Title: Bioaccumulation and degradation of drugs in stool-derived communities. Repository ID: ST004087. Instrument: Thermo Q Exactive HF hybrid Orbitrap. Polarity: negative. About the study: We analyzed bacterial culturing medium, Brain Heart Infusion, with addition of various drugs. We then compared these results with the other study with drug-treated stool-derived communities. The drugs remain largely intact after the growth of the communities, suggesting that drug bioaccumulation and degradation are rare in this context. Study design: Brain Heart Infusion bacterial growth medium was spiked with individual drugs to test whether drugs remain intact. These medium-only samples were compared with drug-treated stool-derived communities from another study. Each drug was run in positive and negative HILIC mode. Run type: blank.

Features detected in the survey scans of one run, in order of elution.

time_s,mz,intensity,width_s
203,178.957,9.9e4,11
203,254.939,3.8e4,12
203,190.879,2.7e4,6
203,378.845,2.1e4,7
203,111.008,6.0e4,1
203,294.915,3.6e4,12
203,154.932,2.9e4,8
203,268.869,2.6e4,14
203,119.053,2.4e4,8
203,256.955,1.2e5,11
203,357.924,3.8e4,8
204,241.899,2.7e4,19
204,228.960,2.7e4,9
204,168.836,5.7e4,12
204,194.082,5.0e4,17
204,342.960,3.4e4,16
204,191.928,2.3e4,3
204,173.118,2.2e4,3
204,172.830,4.0e4,9
204,174.914,2.2e4,5
204,289.937,1.4e5,24
204,191.068,3.1e4,15
205,164.035,2.9e4,18
205,198.922,2.3e4,10
205,111.008,7.3e4,3
205,197.852,4.1e4,8
205,164.836,3.1e4,22
205,102.975,4.0e4,11
205,73.029,2.1e4,6
205,215.868,4.8e4,20
205,333.839,2.4e4,5
206,170.833,7.7e4,13
206,217.865,3.3e4,17
206,186.077,2.4e4,33
206,223.000,2.2e4,2
206,124.040,1.8e5,38
206,69.005,2.9e4,9
206,342.916,2.5e4,26
206,171.946,2.3e4,4
206,311.169,2.1e4,2
207,267.848,3.5e4,26
207,68.984,2.8e4,32
207,86.024,2.5e4,8
207,157.069,2.1e4,9
207,262.002,2.1e4,4
207,280.916,2.1e4,6
207,178.884,2.1e4,6
207,94.029,3.0e4,20
207,389.862,2.9e4,11
207,190.879,2.6e4,18
207,219.845,4.2e4,11
207,192.900,3.8e4,10
207,380.914,3.6e4,14
207,190.881,2.6e4,11
207,163.039,2.1e4,5
208,265.851,4.9e4,11
208,310.858,2.7e4,2
208,194.946,2.3e4,11
208,118.022,2.1e4,11
208,226.978,1.4e5,29
208,349.868,2.5e4,8
209,165.894,4.4e4,16
209,175.924,3.3e4,17
209,259.919,2.3e4,5
209,149.007,2.7e4,9
209,257.005,2.4e4,15
209,268.868,2.1e4,3
209,355.020,2.5e4,6
209,255.026,2.3e4,11
210,292.945,2.7e4,15
210,197.902,2.6e4,4
210,241.914,1.0e5,11
210,174.926,1.0e5,15
210,290.854,5.6e4,10
210,296.820,3.6e4,16
210,221.842,2.5e4,25
210,92.025,2.4e4,20
210,205.839,2.4e4,9
210,266.882,2.2e4,3
210,145.086,2.2e4,14
210,118.029,2.2e4,3
210,130.936,4.0e4,9
210,146.926,2.2e4,5
210,173.003,2.1e4,4
211,144.959,3.2e4,14
211,146.970,2.5e4,9
211,173.081,2.5e4,22
211,112.040,3.0e4,17
211,197.909,2.6e4,7
211,152.996,2.2e4,6
211,92.919,2.1e4,3
212,97.930,3.8e4,14
212,186.865,2.7e4,24
212,335.835,2.3e4,3
212,126.019,2.3e4,8
212,200.851,2.2e4,12
212,148.043,2.1e5,73
212,188.912,4.2e4,12
212,143.915,3.6e4,8
212,321.018,2.7e4,8
